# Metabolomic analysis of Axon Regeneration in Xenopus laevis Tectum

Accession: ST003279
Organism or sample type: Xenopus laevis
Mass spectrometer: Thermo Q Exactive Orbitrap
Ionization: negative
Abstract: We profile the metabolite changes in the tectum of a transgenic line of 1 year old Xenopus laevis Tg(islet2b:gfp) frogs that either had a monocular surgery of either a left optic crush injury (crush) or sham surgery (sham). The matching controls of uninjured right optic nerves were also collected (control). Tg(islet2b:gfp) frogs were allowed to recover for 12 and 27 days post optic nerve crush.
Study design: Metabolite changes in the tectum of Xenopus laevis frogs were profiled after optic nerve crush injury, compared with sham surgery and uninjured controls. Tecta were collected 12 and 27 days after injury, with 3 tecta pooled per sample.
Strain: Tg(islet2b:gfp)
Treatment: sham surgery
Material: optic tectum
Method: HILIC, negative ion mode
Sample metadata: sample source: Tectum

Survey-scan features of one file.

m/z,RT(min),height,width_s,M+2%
90.5177,4.69,1.1e5,19,-
127.8963,4.69,8.9e4,9,-
174.0878,4.69,6.4e4,10,-
133.0397,4.69,5.0e4,8,-
165.8358,4.71,1.3e5,21,-
87.7313,4.71,1.1e5,27,-
126.8799,4.71,1.0e5,6,-
211.8306,4.71,9.6e4,27,-
256.8220,4.71,6.0e4,20,-
208.8369,4.71,5.6e4,10,-
158.9777,4.71,5.2e4,8,-
126.9349,4.72,1.1e5,27,-
128.0343,4.72,1.1e5,26,-
126.9793,4.72,8.9e4,27,-
70.6305,4.72,2.8e4,13,-
635.8437,4.74,3.9e4,9,-
90.9525,4.76,1.3e5,25,-
90.9324,4.76,1.1e5,9,-
789.5721,4.76,8.0e4,9,-
91.4908,4.76,6.3e4,14,-
117.0546,4.76,5.9e4,7,-
82.9778,4.76,5.3e4,9,-
145.9408,4.78,1.5e5,29,-
94.0101,4.78,1.3e5,34,-
98.0235,4.78,9.6e4,9,-
172.0831,4.79,1.6e5,6,-
231.9316,4.79,7.1e4,12,-
107.0224,4.79,6.0e4,9,-
225.7957,4.79,4.0e4,8,-
215.8682,4.81,1.3e5,12,-
469.7128,4.81,9.1e4,12,-
181.8373,4.81,4.0e4,15,-
156.0559,4.83,1.2e5,9,-
179.8405,4.83,7.6e4,12,-
501.7204,4.83,7.1e4,6,-
209.0614,4.83,4.5e4,12,-
142.9808,4.83,4.3e4,9,-
87.7276,4.85,6.3e4,12,-
102.9556,4.86,1.1e5,16,-
267.8482,4.86,6.7e4,9,-
176.8363,4.86,3.2e4,9,-
437.6876,4.88,1.5e5,13,-
471.7097,4.88,1.1e5,5,-
497.7264,4.88,9.3e4,12,-
467.7158,4.88,8.5e4,12,-
409.6564,4.88,7.9e4,8,-
265.8512,4.88,7.3e4,12,-
94.9894,4.88,6.9e4,6,-
87.7246,4.88,6.7e4,7,-
71.0126,4.88,6.1e4,6,-
789.5157,4.88,5.2e4,7,-
418.6057,4.88,4.8e4,4,-
879.1756,4.88,4.8e4,9,-
224.0772,4.88,4.3e4,7,-
90.5178,4.90,1.0e5,7,-
297.8694,4.90,5.8e4,7,-
415.6475,4.91,1.1e5,12,-
217.8653,4.91,1.1e5,13,-
206.8399,4.91,1.0e5,5,-
179.8414,4.91,8.9e4,6,-
495.7295,4.91,5.6e4,12,-
98.0236,4.95,3.9e4,6,-
194.1031,5.04,1.2e5,4,-
443.6789,5.04,1.2e5,5,-
437.6878,5.04,8.2e4,6,-
192.9284,5.04,7.0e4,5,-
195.8161,5.04,5.3e4,10,-
90.5182,5.04,3.2e4,12,-
107.0225,5.04,2.4e4,8,-
203.8441,5.05,1.6e5,5,-
80.9730,5.05,1.3e5,5,-
197.8028,5.05,1.2e5,5,-
172.0832,5.05,1.1e5,7,-
163.8462,5.05,1.1e5,5,-
411.6533,5.05,1.0e5,4,-
161.8491,5.05,1.0e5,5,-
265.8513,5.05,1.0e5,5,-
413.6503,5.05,1.0e5,6,-
189.8577,5.05,1.0e5,10,-
195.8055,5.05,9.4e4,7,-
162.8346,5.05,9.2e4,5,-
215.8683,5.05,8.5e4,9,-
179.8415,5.05,8.1e4,4,-
157.8623,5.05,7.4e4,5,-
211.8306,5.05,6.8e4,5,-
415.6476,5.05,6.3e4,6,-
125.8720,5.05,5.7e4,4,-
217.8654,5.05,5.5e4,9,-
445.6760,5.05,4.9e4,6,-
87.7304,5.05,4.5e4,7,-
87.7298,5.05,4.2e4,10,-
248.8874,5.05,3.7e4,12,-
293.1764,5.05,3.4e4,10,-
418.6060,5.05,3.3e4,6,-
635.8669,5.05,1.9e4,4,-
197.3929,5.05,1.8e4,4,-
87.7336,5.07,4.0e4,5,-
90.9093,5.07,2.5e4,6,-
134.8938,5.07,2.1e4,15,-
789.5750,5.09,4.2e4,10,-
